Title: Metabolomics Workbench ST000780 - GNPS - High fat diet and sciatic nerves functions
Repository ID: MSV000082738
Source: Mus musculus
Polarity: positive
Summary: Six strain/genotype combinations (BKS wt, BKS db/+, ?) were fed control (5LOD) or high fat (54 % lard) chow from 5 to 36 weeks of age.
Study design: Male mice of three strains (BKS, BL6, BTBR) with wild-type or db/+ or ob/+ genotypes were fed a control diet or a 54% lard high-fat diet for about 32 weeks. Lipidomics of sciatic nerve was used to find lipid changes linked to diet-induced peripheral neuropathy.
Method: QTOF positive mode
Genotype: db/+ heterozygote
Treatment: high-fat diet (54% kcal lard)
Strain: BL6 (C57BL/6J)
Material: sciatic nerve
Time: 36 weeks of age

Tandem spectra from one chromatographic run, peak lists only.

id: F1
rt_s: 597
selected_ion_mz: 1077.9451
ions:
  265.275: 25
  614.623: 34
  615.626: 24
  630.619: 26
  631.626: 69
  632.632: 119
  633.633: 138
  649.639: 23
  650.646: 150
  651.649: 257
  1059.927: 999
  1071.904: 37
  1077.939: 989

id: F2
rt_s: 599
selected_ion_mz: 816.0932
ions:
  125.000: 36
  184.073: 999
  185.078: 39
  250.253: 21
  516.516: 131
  518.524: 39
  543.426: 24
  603.547: 22
  622.044: 32
  691.656: 21
  797.661: 21
  798.074: 39
  798.772: 55

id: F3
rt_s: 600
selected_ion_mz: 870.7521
ions:
  237.222: 43
  245.227: 45
  261.222: 42
  263.237: 114
  311.259: 55
  319.264: 34
  337.274: 75
  571.470: 220
  573.483: 999
  574.492: 37
  575.055: 71
  575.498: 171
  599.498: 890
  601.512: 118
  835.714: 121
  853.721: 734
  867.961: 64
  870.746: 551

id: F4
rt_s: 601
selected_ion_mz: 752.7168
ions:
  339.290: 367
  453.431: 504
  709.512: 24
  717.672: 999
  735.667: 61
  752.708: 474

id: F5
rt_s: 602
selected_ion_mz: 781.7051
ions:
  481.426: 67
  482.433: 124
  493.419: 34
  494.427: 65
  496.440: 42
  507.436: 111
  508.447: 185
  509.451: 65
  510.458: 54
  522.454: 82
  535.467: 54
  536.470: 77
  550.489: 45
  564.505: 52
  578.520: 72
  592.527: 38
  606.564: 36
  781.708: 999

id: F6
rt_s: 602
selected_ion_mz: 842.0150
ions:
  184.073: 999
  544.540: 80
  545.437: 46
  571.466: 47
  573.481: 153
  575.508: 189
  599.503: 24
  603.513: 97
  628.993: 49
  824.727: 85
  827.740: 127

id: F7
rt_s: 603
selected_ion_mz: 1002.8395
ions:
  83.089: 7
  100.113: 59
  130.122: 11
  184.076: 7
  195.032: 8
  285.169: 12
  287.172: 14
  600.497: 8
  625.457: 19
  625.490: 8
  626.476: 114
  627.466: 158
  808.606: 11
  900.737: 8
  903.742: 15
  921.530: 8
  926.742: 25
  1002.840: 999

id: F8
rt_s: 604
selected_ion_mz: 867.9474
ions:
  184.073: 723
  523.454: 281
  563.795: 292
  564.806: 390
  580.520: 395
  593.517: 699
  594.529: 999
  599.503: 803
  606.548: 404
  612.872: 406
  613.870: 305
  623.522: 409
  662.620: 316
  684.593: 322
  808.594: 932
  850.720: 598
  853.693: 581
  853.727: 718

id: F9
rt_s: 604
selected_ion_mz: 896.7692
ions:
  245.226: 60
  261.222: 99
  263.237: 136
  337.274: 133
  525.465: 55
  597.483: 490
  599.497: 999
  600.532: 77
  600.897: 60
  601.105: 100
  601.295: 92
  601.511: 398
  617.513: 61
  625.516: 53
  861.730: 212
  879.736: 961
  893.892: 89
  896.761: 574

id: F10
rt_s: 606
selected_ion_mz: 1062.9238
ions:
  264.269: 58
  427.307: 24
  600.604: 51
  616.605: 29
  618.618: 160
  636.628: 33
  1044.914: 999
  1062.920: 808

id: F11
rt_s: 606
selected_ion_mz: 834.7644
ions:
  534.459: 257
  535.466: 498
  536.473: 675
  537.475: 685
  547.470: 343
  548.477: 272
  549.482: 592
  560.476: 311
  561.480: 669
  562.489: 681
  563.493: 775
  574.489: 480
  575.491: 999
  576.506: 365
  577.510: 498
  589.507: 269
  603.526: 244
  817.711: 284

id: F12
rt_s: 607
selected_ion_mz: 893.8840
ions:
  88.076: 253
  549.482: 162
  559.469: 247
  561.487: 999
  573.487: 686
  575.494: 142
  578.525: 146
  587.500: 650
  599.506: 481
  605.534: 216
  606.547: 214
  620.529: 250
  828.670: 345
  834.607: 205
  841.710: 157
  858.717: 669
  876.760: 687
  876.842: 160

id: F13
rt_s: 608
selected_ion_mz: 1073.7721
ions:
  116.968: 50
  195.036: 999
  1073.774: 270

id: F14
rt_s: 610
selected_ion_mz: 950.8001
ions:
  463.378: 22
  465.398: 26
  491.374: 18
  493.388: 131
  495.405: 16
  509.385: 67
  599.503: 18
  601.516: 22
  603.533: 147
  604.536: 15
  605.545: 58
  619.530: 16
  625.518: 24
  679.577: 23
  763.665: 38
  805.712: 17
  933.772: 24
  950.797: 999

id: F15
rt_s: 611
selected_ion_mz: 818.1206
ions:
  86.103: 33
  184.074: 999
  185.074: 70
  185.082: 24
  186.075: 36
  186.091: 24
  518.544: 180
  519.460: 180
  520.543: 20
  547.477: 144
  549.482: 82
  573.480: 21
  601.507: 43
  633.574: 243
  800.786: 273

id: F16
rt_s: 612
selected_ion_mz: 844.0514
ions:
  184.075: 999
  523.475: 87
  544.540: 59
  547.464: 148
  571.483: 61
  573.497: 91
  601.509: 93
  659.595: 293
  721.908: 102
  808.657: 36
  825.693: 897
  827.733: 146

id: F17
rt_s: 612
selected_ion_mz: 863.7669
ions:
  59.064: 68
  569.445: 18
  575.490: 38
  575.550: 16
  577.516: 16
  583.492: 14
  589.515: 19
  590.482: 15
  597.480: 15
  603.527: 11
  607.472: 20
  609.571: 11
  621.493: 21
  623.488: 26
  828.716: 13
  846.714: 26
  851.707: 382
  863.764: 999

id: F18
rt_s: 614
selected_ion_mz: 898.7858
ions:
  245.227: 41
  261.221: 36
  263.237: 112
  265.252: 50
  319.263: 34
  337.273: 71
  339.289: 74
  599.497: 864
  601.512: 999
  602.550: 36
  602.917: 37
  603.123: 73
  603.524: 189
  627.529: 35
  863.744: 128
  881.751: 831
  895.901: 64
  898.776: 579

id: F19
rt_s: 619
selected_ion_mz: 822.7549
ions:
  239.236: 32
  265.252: 23
  523.469: 616
  549.484: 999
  551.501: 488
  577.515: 741
  805.725: 35
  820.113: 25
  822.748: 468

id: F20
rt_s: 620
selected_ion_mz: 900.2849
ions:
  263.237: 34
  339.287: 23
  576.504: 23
  599.501: 367
  600.503: 760
  601.513: 627
  602.518: 999
  603.525: 293
  604.536: 123
  605.536: 31
  626.520: 22
  864.747: 42
  882.758: 329
  883.762: 166

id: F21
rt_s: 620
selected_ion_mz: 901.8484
ions:
  184.073: 61
  263.235: 30
  264.240: 25
  265.247: 25
  577.509: 26
  599.502: 104
  600.505: 407
  601.509: 789
  602.516: 999
  603.523: 933
  604.527: 814
  605.539: 122
  606.540: 85
  628.528: 32
  866.754: 75
  883.762: 31
  884.765: 737
  898.898: 44

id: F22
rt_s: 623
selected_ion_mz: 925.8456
ions:
  339.290: 125
  575.501: 109
  576.507: 150
  577.518: 128
  578.521: 237
  600.505: 74
  601.516: 243
  602.522: 425
  603.534: 549
  604.538: 999
  625.519: 459
  626.523: 966
  627.534: 208
  628.537: 420
  651.533: 150
  652.538: 337
  890.765: 102
  908.776: 974

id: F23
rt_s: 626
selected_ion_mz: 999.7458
ions:
  116.967: 92
  117.104: 163
  143.122: 89
  195.037: 999
  575.492: 176
  576.496: 91
  577.496: 76
  601.499: 108
  602.517: 160
  604.544: 108
  900.732: 179
  939.737: 257
  939.782: 174
  940.753: 116
  940.786: 154
  957.778: 97
  982.696: 224
  999.754: 139

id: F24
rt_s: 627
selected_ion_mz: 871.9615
ions:
  124.997: 43
  184.073: 999
  184.094: 57
  185.078: 63
  573.491: 99
  574.483: 177
  600.499: 83
  686.623: 138
  687.634: 49
  813.684: 107
  854.727: 88

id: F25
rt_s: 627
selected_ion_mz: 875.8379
ions:
  239.237: 28
  263.237: 86
  264.241: 33
  265.253: 50
  313.274: 41
  339.290: 38
  574.490: 53
  575.500: 764
  576.503: 999
  577.515: 638
  578.518: 813
  601.515: 712
  602.519: 999
  603.535: 260
  604.534: 450
  840.749: 81
  858.760: 446
  872.979: 85

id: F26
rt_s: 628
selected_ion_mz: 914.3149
ions:
  265.251: 36
  339.287: 26
  575.495: 18
  599.507: 19
  601.512: 144
  603.122: 20
  603.528: 128
  605.139: 17
  608.859: 40
  609.865: 320
  610.872: 357
  611.876: 245
  612.883: 126
  613.889: 61
  629.550: 19
  883.755: 25
  883.784: 30
  914.322: 999

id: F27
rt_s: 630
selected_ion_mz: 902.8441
ions:
  263.237: 42
  264.241: 34
  265.252: 47
  266.257: 33
  339.289: 41
  340.293: 40
  599.502: 32
  600.506: 102
  601.516: 554
  602.519: 943
  603.523: 999
  604.535: 674
  605.538: 667
  628.534: 26
  629.542: 37
  867.769: 83
  885.778: 534
  899.908: 64

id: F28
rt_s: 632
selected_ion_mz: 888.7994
ions:
  263.237: 43
  265.253: 51
  327.290: 21
  339.289: 43
  575.502: 234
  577.517: 37
  587.502: 69
  587.627: 25
  589.514: 999
  591.529: 552
  601.515: 600
  603.530: 662
  615.532: 216
  617.549: 107
  853.760: 42
  871.771: 257
  885.950: 51
  888.793: 578

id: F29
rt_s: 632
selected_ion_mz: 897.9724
ions:
  265.253: 90
  319.260: 65
  327.289: 63
  339.285: 76
  575.502: 430
  576.503: 94
  587.495: 82
  589.513: 968
  591.531: 802
  599.503: 283
  600.499: 346
  601.514: 999
  603.528: 798
  615.534: 383
  617.551: 251
  871.773: 113
  879.801: 66
  880.753: 203

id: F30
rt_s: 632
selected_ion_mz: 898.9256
ions:
  263.236: 22
  551.503: 26
  577.517: 86
  599.504: 669
  601.518: 999
  603.534: 79
  625.519: 51
  863.745: 27
  881.757: 352

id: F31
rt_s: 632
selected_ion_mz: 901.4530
ions:
  263.238: 46
  265.254: 45
  339.290: 48
  577.519: 24
  578.523: 28
  599.503: 104
  600.507: 116
  601.516: 999
  602.520: 694
  603.533: 686
  604.536: 512
  606.553: 28
  627.534: 27
  628.539: 37
  866.766: 52
  883.774: 85
  884.776: 336
  898.907: 39

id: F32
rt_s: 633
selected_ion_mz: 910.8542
ions:
  265.248: 125
  339.291: 169
  340.293: 93
  563.538: 91
  577.526: 86
  578.540: 139
  599.503: 231
  600.510: 281
  601.518: 999
  602.520: 991
  603.531: 885
  604.533: 980
  605.545: 102
  627.533: 156
  628.540: 250
  884.784: 115
  892.783: 195
  907.870: 175

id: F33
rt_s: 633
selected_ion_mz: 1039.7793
ions:
  116.968: 51
  184.074: 20
  195.036: 999
  844.684: 21
  845.678: 158
  881.765: 80
  905.759: 41
  957.772: 28
  986.761: 23
  1039.785: 986

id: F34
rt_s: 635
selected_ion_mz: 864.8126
ions:
  551.499: 210
  563.500: 276
  564.503: 918
  565.511: 965
  566.519: 359
  567.523: 355
  575.503: 114
  576.505: 468
  577.512: 898
  578.521: 474
  579.524: 484
  589.517: 206
  590.519: 911
  591.523: 999
  592.535: 117
  593.538: 141
  604.535: 213
  605.542: 290

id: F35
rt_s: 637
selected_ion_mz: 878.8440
ions:
  265.253: 43
  266.256: 36
  575.504: 23
  576.506: 71
  577.517: 571
  578.520: 999
  579.522: 963
  580.536: 43
  581.538: 43
  603.534: 319
  604.536: 776
  605.539: 825
  606.552: 33
  607.556: 39
  861.781: 134
  875.987: 52

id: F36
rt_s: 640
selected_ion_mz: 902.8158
ions:
  265.252: 108
  339.289: 105
  575.501: 81
  577.516: 59
  601.514: 474
  603.528: 999
  604.566: 111
  604.592: 51
  604.932: 79
  604.972: 50
  605.140: 122
  605.330: 140
  605.541: 325
  629.548: 136
  867.775: 51
  885.785: 412
  899.920: 84
  902.807: 569

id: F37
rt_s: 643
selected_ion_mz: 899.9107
ions:
  184.073: 81
  263.240: 25
  577.522: 51
  578.524: 26
  591.534: 97
  599.503: 343
  600.507: 698
  601.516: 528
  602.522: 999
  603.536: 135
  604.541: 75
  617.549: 49
  626.522: 26
  864.753: 44
  882.762: 463
  896.890: 25

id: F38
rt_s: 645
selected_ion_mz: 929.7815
ions:
  599.500: 33
  600.507: 55
  601.518: 406
  602.521: 636
  603.534: 284
  604.537: 453
  605.550: 70
  606.552: 123
  627.534: 106
  628.538: 200
  629.549: 663
  630.551: 999
  631.566: 363
  632.568: 652
  656.566: 41
  894.797: 76
  912.807: 484
  926.848: 50

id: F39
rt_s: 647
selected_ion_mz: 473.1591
ions:
  116.968: 162
  134.980: 40
  195.036: 788
  237.082: 999
  279.095: 123
  473.160: 93

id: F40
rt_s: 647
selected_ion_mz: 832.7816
ions:
  240.268: 24
  549.485: 22
  575.501: 999
  577.521: 29
  717.672: 27
  815.743: 23

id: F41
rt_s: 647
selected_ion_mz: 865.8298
ions:
  551.500: 32
  552.504: 52
  563.501: 80
  564.504: 131
  565.517: 379
  566.521: 682
  577.518: 435
  578.521: 842
  579.534: 22
  580.539: 46
  591.532: 471
  592.536: 999
  605.548: 33
  606.551: 78
  848.775: 26
  863.022: 22

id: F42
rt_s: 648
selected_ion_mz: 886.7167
ions:
  184.074: 26
  587.537: 825
  589.553: 999
  601.516: 271
  603.530: 32
  869.792: 289
  884.776: 23

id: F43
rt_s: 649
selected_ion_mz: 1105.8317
ions:
  116.968: 26
  195.036: 520
  217.019: 31
  879.813: 28
  905.843: 23
  909.758: 34
  909.789: 22
  910.790: 265
  911.723: 24
  911.791: 999
  1105.827: 908

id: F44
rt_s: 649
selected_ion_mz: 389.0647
ions:
  116.969: 315
  134.979: 49
  152.990: 21
  195.036: 999
  371.055: 174
  389.064: 57

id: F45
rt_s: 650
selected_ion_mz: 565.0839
ions:
  116.969: 31
  195.036: 292
  268.948: 34
  310.996: 55
  329.006: 136
  353.050: 27
  371.054: 999
  565.084: 77

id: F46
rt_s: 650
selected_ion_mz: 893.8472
ions:
  59.063: 210
  578.522: 286
  579.529: 175
  591.532: 237
  592.533: 742
  593.542: 999
  594.546: 990
  596.569: 126
  603.535: 111
  604.536: 212
  605.538: 551
  606.550: 522
  611.551: 153
  619.554: 189
  620.560: 370
  828.651: 85
  846.676: 86
  858.686: 93

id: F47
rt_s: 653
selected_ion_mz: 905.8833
ions:
  265.254: 74
  266.257: 35
  339.290: 33
  341.305: 27
  577.518: 132
  578.521: 220
  603.530: 684
  604.533: 861
  605.545: 842
  606.548: 999
  607.575: 115
  607.958: 28
  608.165: 71
  608.562: 159
  631.564: 115
  632.568: 256
  888.805: 211
  902.927: 74

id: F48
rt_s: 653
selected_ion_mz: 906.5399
ions:
  265.254: 28
  577.516: 33
  578.522: 63
  579.525: 48
  603.534: 304
  604.537: 732
  605.543: 816
  606.551: 999
  607.555: 696
  608.569: 46
  609.570: 36
  632.569: 69
  633.572: 62
  889.812: 65
  903.921: 26

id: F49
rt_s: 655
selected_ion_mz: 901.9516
ions:
  184.073: 74
  600.507: 24
  601.518: 507
  602.522: 999
  603.532: 282
  604.536: 502
  866.767: 23
  884.776: 176
  898.896: 22

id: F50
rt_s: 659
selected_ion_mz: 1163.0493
ions:
  264.269: 35
  614.620: 47
  632.630: 156
  650.644: 28
  1145.036: 999
  1163.046: 529

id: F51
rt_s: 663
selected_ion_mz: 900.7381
ions:
  184.073: 53
  599.500: 29
  601.517: 999
  602.522: 28
  603.533: 549
  883.770: 153

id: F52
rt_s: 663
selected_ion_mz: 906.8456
ions:
  265.253: 39
  267.269: 33
  341.305: 29
  561.559: 43
  577.517: 308
  579.532: 134
  603.611: 39
  604.537: 32
  605.545: 999
  606.578: 87
  606.955: 33
  607.162: 85
  607.355: 20
  607.560: 663
  633.579: 365
  889.819: 61
  903.936: 53
  906.840: 564

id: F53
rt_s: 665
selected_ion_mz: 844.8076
ions:
  184.073: 587
  263.235: 18
  517.494: 29
  545.525: 359
  547.469: 50
  547.544: 880
  549.557: 56
  559.541: 54
  571.540: 43
  573.482: 63
  573.558: 447
  575.577: 20
  659.597: 71
  827.780: 167
  844.804: 999

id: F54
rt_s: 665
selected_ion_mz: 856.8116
ions:
  184.074: 30
  263.237: 21
  507.519: 23
  535.541: 32
  557.528: 133
  559.543: 999
  561.561: 155
  585.553: 25
  839.779: 229

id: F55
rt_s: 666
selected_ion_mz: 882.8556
ions:
  533.527: 35
  535.542: 288
  536.547: 36
  537.550: 30
  552.506: 27
  553.508: 23
  579.531: 308
  580.536: 938
  581.540: 999
  585.559: 49
  607.561: 151
  608.566: 503
  609.570: 692
  865.797: 100
  879.971: 23

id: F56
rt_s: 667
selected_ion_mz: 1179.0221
ions:
  237.081: 36
  261.221: 9
  575.501: 11
  577.522: 10
  597.482: 39
  599.502: 130
  601.516: 131
  603.536: 45
  861.727: 10
  863.749: 12
  879.738: 400
  881.755: 286
  905.761: 23
  907.769: 9
  938.813: 14
  1161.046: 15
  1162.002: 38
  1179.020: 999

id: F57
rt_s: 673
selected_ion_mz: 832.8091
ions:
  257.248: 22
  533.529: 215
  535.545: 999
  559.545: 588
  561.560: 216
  815.781: 41
  832.809: 856

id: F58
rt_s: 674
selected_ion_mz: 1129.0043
ions:
  237.082: 14
  547.474: 12
  549.484: 16
  551.502: 10
  573.487: 95
  575.501: 152
  577.520: 94
  599.505: 57
  601.519: 76
  603.534: 60
  827.707: 11
  829.725: 101
  831.736: 39
  837.738: 20
  855.742: 359
  857.757: 29
  1111.979: 36
  1129.006: 999

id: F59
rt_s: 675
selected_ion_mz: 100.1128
ions:
  53.042: 38
  55.058: 999
  83.088: 676
  100.115: 502

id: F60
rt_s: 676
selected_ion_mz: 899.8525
ions:
  59.063: 107
  184.074: 29
  263.238: 29
  599.499: 350
  600.506: 692
  601.518: 559
  602.519: 999
  603.536: 28
  604.539: 49
  864.740: 31
  882.758: 468

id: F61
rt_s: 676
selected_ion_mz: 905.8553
ions:
  59.063: 28
  577.516: 29
  578.520: 38
  601.517: 26
  603.533: 326
  604.537: 600
  605.546: 592
  606.552: 999
  608.565: 24
  623.501: 63
  625.518: 37
  631.567: 26
  632.574: 58
  888.802: 53

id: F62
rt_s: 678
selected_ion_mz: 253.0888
ions:
  59.063: 463
  88.937: 28
  114.953: 25
  116.968: 723
  134.979: 71
  152.990: 29
  195.036: 999
  253.089: 116

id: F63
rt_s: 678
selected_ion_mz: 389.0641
ions:
  116.969: 278
  134.979: 41
  152.989: 20
  195.036: 999
  371.054: 191
  389.064: 58

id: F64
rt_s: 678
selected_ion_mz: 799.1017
ions:
  217.018: 611
  393.037: 41
  411.047: 999
  587.066: 38
  605.074: 294
  799.099: 157

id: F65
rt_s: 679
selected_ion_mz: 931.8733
ions:
  59.064: 120
  184.074: 120
  602.531: 57
  603.534: 267
  604.537: 378
  605.547: 50
  630.555: 113
  631.570: 375
  632.567: 995
  633.580: 84
  634.571: 58
  844.658: 39
  872.720: 90
  873.701: 999
  914.829: 124
  921.803: 46
  921.831: 45
  928.879: 78

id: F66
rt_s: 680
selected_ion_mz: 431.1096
ions:
  116.969: 172
  134.980: 36
  195.036: 718
  237.083: 999
  431.112: 81

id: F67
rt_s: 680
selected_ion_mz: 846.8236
ions:
  184.075: 30
  517.496: 23
  519.512: 40
  547.468: 70
  547.543: 213
  549.485: 71
  549.559: 692
  561.562: 43
  573.484: 68
  573.560: 397
  575.499: 87
  575.575: 295
  589.589: 21
  601.515: 40
  661.609: 117
  788.611: 40
  829.793: 41
  846.822: 999

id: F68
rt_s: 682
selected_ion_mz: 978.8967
ions:
  59.064: 15
  88.076: 57
  571.374: 7
  633.604: 9
  698.610: 10
  784.584: 29
  795.736: 13
  835.684: 11
  864.809: 8
  896.663: 22
  896.712: 13
  896.788: 28
  896.807: 21
  919.679: 11
  919.715: 14
  934.707: 9
  943.818: 11
  978.896: 999

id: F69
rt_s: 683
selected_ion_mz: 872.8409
ions:
  184.073: 686
  263.237: 31
  573.481: 99
  573.558: 695
  575.502: 206
  575.574: 999
  577.513: 39
  599.501: 375
  601.516: 370
  601.594: 32
  687.626: 103
  855.742: 212
  855.812: 145

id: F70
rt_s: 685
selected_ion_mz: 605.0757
ions:
  217.018: 999
  411.045: 829
  605.073: 115

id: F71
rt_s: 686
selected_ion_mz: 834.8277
ions:
  257.246: 23
  505.496: 28
  519.512: 21
  533.528: 37
  535.543: 999
  561.559: 894
  563.575: 173
  575.575: 25
  589.588: 39
  817.794: 50
  834.822: 724

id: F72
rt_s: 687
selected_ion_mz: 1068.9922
ions:
  100.112: 33
  184.074: 12
  195.036: 29
  196.042: 20
  237.082: 24
  715.663: 12
  784.743: 27
  786.769: 12
  865.795: 13
  873.724: 25
  874.712: 181
  882.757: 12
  906.734: 12
  906.771: 10
  907.771: 17
  923.830: 14
  1008.758: 10
  1068.986: 999

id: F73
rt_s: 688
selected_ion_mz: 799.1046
ions:
  217.019: 535
  393.035: 29
  411.046: 999
  587.065: 37
  605.075: 356
  799.100: 189

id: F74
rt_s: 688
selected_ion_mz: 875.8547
ions:
  59.063: 75
  263.239: 26
  575.501: 566
  575.575: 173
  576.505: 999
  576.576: 335
  577.517: 411
  578.521: 653
  601.517: 357
  602.520: 893
  603.534: 110
  604.538: 250
  604.608: 31
  689.644: 36
  690.641: 347
  858.763: 156
  858.835: 25
  865.803: 52
